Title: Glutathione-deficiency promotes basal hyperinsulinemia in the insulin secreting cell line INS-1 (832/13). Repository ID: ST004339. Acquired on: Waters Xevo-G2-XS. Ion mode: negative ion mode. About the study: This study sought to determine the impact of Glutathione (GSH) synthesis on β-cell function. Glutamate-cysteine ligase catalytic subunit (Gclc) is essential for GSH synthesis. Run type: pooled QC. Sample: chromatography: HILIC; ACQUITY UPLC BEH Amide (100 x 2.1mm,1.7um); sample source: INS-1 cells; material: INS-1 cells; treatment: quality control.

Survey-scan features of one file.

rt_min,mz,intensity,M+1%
0.47,1175.783,6.2e5,65
0.47,557.336,1.8e5,27
0.47,1173.768,1.9e5,79
0.47,969.615,1.9e5,54
0.47,293.141,1.4e5,14
0.47,217.016,1.1e5,-
0.48,915.602,1.4e6,49
0.48,913.588,3.9e5,55
0.48,529.307,1.4e5,24
0.48,937.586,1.1e5,56
0.48,251.097,1.3e6,-
0.48,203.001,3.5e5,7
0.48,309.154,2.9e5,14
0.48,491.342,1.4e5,37
0.48,252.098,1.1e5,-
0.49,485.067,8.8e5,20
0.49,273.127,3.2e5,22
0.49,303.200,2.3e5,13
0.49,295.136,1.7e5,17
0.49,387.032,1.4e5,21
0.49,321.175,7.5e6,19
0.49,403.066,7.0e5,-
0.49,199.171,2.4e5,12
0.49,321.504,1.9e5,-
0.49,305.031,1.7e5,19
0.50,333.230,3.6e5,-
0.50,255.232,2.5e5,-
0.50,233.153,1.3e5,-
0.50,475.263,1.1e5,27
0.50,875.533,1.1e5,49
0.50,655.423,2.9e6,34
0.50,307.156,2.8e5,13
0.50,275.168,2.6e5,13
0.50,375.050,1.5e5,17
0.50,655.680,1.3e5,-
0.50,677.403,1.3e5,-
0.51,329.048,7.6e6,19
0.51,388.155,3.3e6,19
0.51,343.171,1.1e6,20
0.51,653.406,6.4e5,33
0.51,309.039,3.2e5,14
0.51,727.442,1.9e5,36
0.51,329.379,1.8e5,-
0.51,365.022,1.4e5,14
0.52,390.237,6.2e5,15
0.52,82.953,1.9e5,-
0.52,374.247,9.0e6,36
0.52,247.045,1.4e6,-
0.52,420.250,3.0e5,20
0.52,248.044,1.9e5,-
0.52,830.569,1.4e5,48
0.52,224.027,1.2e5,-
0.52,149.009,1.2e5,-
0.52,828.555,1.1e5,42
0.54,599.360,1.5e5,-
0.54,355.196,1.1e5,18
0.54,284.267,4.7e6,8
0.54,281.247,7.7e5,15
0.55,255.235,1.3e7,28
0.55,283.435,1.0e6,-
0.55,341.179,3.6e5,15
0.55,297.243,1.9e6,14
0.55,211.097,1.3e5,-
0.56,195.139,6.9e5,11
0.56,239.128,5.3e5,-
0.56,227.201,3.7e5,11
0.56,327.165,2.8e5,14
0.56,389.235,2.4e5,-
0.56,417.267,1.2e5,26
0.56,132.995,1.2e5,-
0.56,615.354,2.1e5,35
0.57,199.006,3.1e5,8
0.57,659.539,2.8e5,40
0.58,299.259,1.9e6,14
0.58,207.011,5.3e5,9
0.58,301.217,1.7e5,17
0.58,613.338,1.6e5,33
0.58,415.251,1.1e5,-
0.58,472.345,2.3e5,-
0.58,474.359,2.1e5,23
0.58,121.027,2.0e5,-
0.58,433.316,1.1e5,-
0.59,446.329,6.1e5,20
0.59,444.311,4.7e5,22
0.59,185.026,2.4e5,8
0.59,171.137,1.6e5,9
0.60,418.298,3.0e5,31
0.60,416.282,1.4e5,-
0.61,390.266,7.0e5,16
0.61,388.250,4.0e5,18
0.61,365.341,1.8e5,22
0.61,355.265,2.1e5,19
0.61,331.263,2.1e5,-
0.62,303.232,2.8e6,16
0.62,329.246,4.2e5,16
0.62,305.246,4.1e5,13
0.62,395.243,3.8e5,-
0.62,309.278,1.9e5,16
0.62,311.295,1.3e5,18
0.62,283.266,1.2e7,30
0.62,279.231,4.0e6,15
0.62,327.232,2.0e6,16
0.62,282.251,1.3e6,-
0.62,281.419,4.2e5,21
0.62,284.439,2.1e5,28
0.62,281.553,1.7e5,-
0.62,284.574,1.5e5,-
0.63,269.246,2.6e5,15
0.64,362.236,1.8e5,19
0.64,561.485,1.1e5,32
0.65,865.803,1.8e5,6
0.65,171.011,1.4e5,8
0.66,256.237,3.9e6,8
0.66,255.392,1.4e6,-
0.66,253.217,1.3e6,12
0.66,277.216,3.9e5,14
0.66,256.525,1.1e5,-
0.66,255.238,1.1e7,-
0.66,533.451,2.1e5,28
0.67,841.795,1.4e5,4
0.67,865.506,4.6e6,51
0.67,241.216,5.6e5,13
0.67,839.486,1.7e5,41
0.68,843.518,5.1e6,37
0.68,841.504,5.0e6,50
0.68,227.201,3.6e6,9
0.68,845.533,2.3e6,32
0.68,833.533,1.4e5,28
0.68,225.184,1.2e5,-
0.68,819.805,2.2e6,15
0.68,815.489,1.0e6,37
0.68,820.180,3.9e5,84
0.68,817.794,3.7e5,5
0.68,819.946,3.1e5,-
0.68,316.084,1.1e5,-
0.69,821.534,1.1e7,43
0.69,817.506,9.3e6,53
0.69,805.508,1.1e6,34
0.69,795.804,7.0e5,13
0.69,789.473,6.1e5,37
0.69,781.504,5.9e5,30
0.69,793.789,4.5e5,6
0.69,807.517,4.4e5,25
0.69,791.773,3.7e5,-
0.69,809.533,2.1e5,30
0.69,811.547,1.8e5,31
0.69,795.521,1.3e7,57
0.69,793.505,1.1e7,57
0.69,791.489,9.5e6,43
0.69,769.505,9.3e6,50
0.69,797.533,9.1e6,39
0.69,767.487,5.5e6,36
0.69,776.504,2.7e6,36
0.69,741.471,1.8e6,37
0.69,759.520,1.5e6,35
0.69,765.473,8.8e5,36
0.69,771.800,7.4e5,17
0.69,773.818,7.3e5,16
0.69,783.517,7.0e5,29
0.69,757.502,7.0e5,35
0.69,769.784,4.1e5,10
0.69,743.764,3.5e5,15
0.69,785.534,3.2e5,30
0.69,804.529,2.7e5,-
0.69,739.455,2.0e5,35
0.69,779.496,2.0e5,-
0.69,755.486,1.8e5,33
0.69,767.770,1.7e5,-
0.69,773.163,1.3e5,70
0.69,747.286,1.3e5,-
0.69,770.013,1.2e5,-
0.69,743.986,1.1e5,-
0.70,819.525,1.7e7,75
0.70,773.536,1.4e7,58
0.70,745.505,1.4e7,52
0.70,771.520,1.3e7,57
0.70,743.487,7.5e6,39
0.70,717.470,2.2e6,32
0.70,745.776,9.4e5,19
0.70,731.489,5.1e5,36
0.70,715.454,3.5e5,37
0.70,746.009,2.5e5,41
0.70,234.064,1.9e5,23
0.70,746.131,1.9e5,-
0.70,772.029,1.9e5,53
0.70,747.135,1.8e5,-
0.71,199.171,3.1e5,12
0.71,250.112,1.2e6,9
0.71,297.243,3.7e5,17
0.71,269.212,1.6e5,-
0.71,400.177,1.2e5,-
0.71,419.255,1.2e5,17
0.72,557.301,3.2e6,20
0.72,719.485,1.6e6,34
0.72,299.259,4.0e5,16
0.72,583.318,3.0e5,-
0.72,571.278,2.9e5,24
0.72,171.137,2.5e5,-
0.72,733.500,1.5e5,-
0.72,143.107,4.1e6,7
